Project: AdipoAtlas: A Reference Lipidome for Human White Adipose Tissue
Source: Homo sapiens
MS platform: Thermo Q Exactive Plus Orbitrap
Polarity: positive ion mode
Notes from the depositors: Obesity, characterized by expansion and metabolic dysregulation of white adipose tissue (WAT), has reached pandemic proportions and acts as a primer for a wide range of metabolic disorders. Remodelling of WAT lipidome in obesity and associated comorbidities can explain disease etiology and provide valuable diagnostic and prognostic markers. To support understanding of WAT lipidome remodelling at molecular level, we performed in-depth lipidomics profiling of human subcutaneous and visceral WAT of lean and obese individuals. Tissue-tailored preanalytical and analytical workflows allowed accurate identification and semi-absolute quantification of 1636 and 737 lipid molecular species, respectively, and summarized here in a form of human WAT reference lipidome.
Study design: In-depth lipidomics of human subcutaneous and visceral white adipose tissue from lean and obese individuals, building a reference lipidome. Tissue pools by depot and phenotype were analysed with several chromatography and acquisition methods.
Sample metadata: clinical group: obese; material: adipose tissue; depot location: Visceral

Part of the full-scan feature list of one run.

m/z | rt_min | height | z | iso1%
211.013 | 11.36 | 1.5e6 | - | -
193.002 | 11.36 | 2.4e5 | - | -
274.975 | 11.37 | 2.0e5 | - | -
228.069 | 11.39 | 4.6e5 | - | -
760.461 | 11.40 | 1.9e5 | - | -
162.969 | 11.43 | 3.4e5 | - | -
527.661 | 11.43 | 2.8e5 | - | -
547.320 | 11.43 | 4.1e5 | 2 | 62
716.435 | 11.43 | 3.5e5 | 1 | 39
513.321 | 11.43 | 3.4e5 | - | -
406.236 | 11.43 | 2.9e5 | 1 | 14
483.970 | 11.43 | 2.0e5 | 3 | 50
170.027 | 11.43 | 1.9e5 | - | -
297.991 | 11.44 | 3.4e5 | 1 | 11
233.915 | 11.45 | 6.6e5 | - | -
512.986 | 11.46 | 5.3e5 | 1 | 12
483.635 | 11.46 | 2.7e5 | - | -
716.937 | 11.48 | 2.3e5 | 1 | 21
218.975 | 11.48 | 2.2e5 | - | -
415.241 | 11.49 | 1.8e5 | - | -
158.973 | 11.49 | 8.1e5 | - | -
177.055 | 11.51 | 4.8e5 | - | -
235.913 | 11.55 | 6.1e5 | - | -
159.030 | 11.55 | 3.3e5 | 1 | 11
171.149 | 11.57 | 5.3e5 | - | -
198.989 | 11.58 | 1.9e5 | - | -
170.027 | 11.58 | 1.7e5 | - | -
158.013 | 11.59 | 1.3e6 | - | -
527.996 | 11.61 | 2.2e5 | 3 | 59
569.333 | 11.61 | 1.9e5 | 2 | 59
171.149 | 11.62 | 4.8e5 | - | -
153.114 | 11.68 | 2.8e5 | - | -
170.027 | 11.73 | 1.7e5 | - | -
165.114 | 11.74 | 2.3e5 | - | -
177.055 | 11.75 | 6.4e5 | - | -
171.149 | 11.76 | 5.8e5 | - | -
223.097 | 11.76 | 4.0e5 | - | -
176.023 | 11.81 | 7.6e5 | - | -
201.072 | 11.82 | 7.6e5 | 1 | 8
217.050 | 11.82 | 5.4e5 | - | -
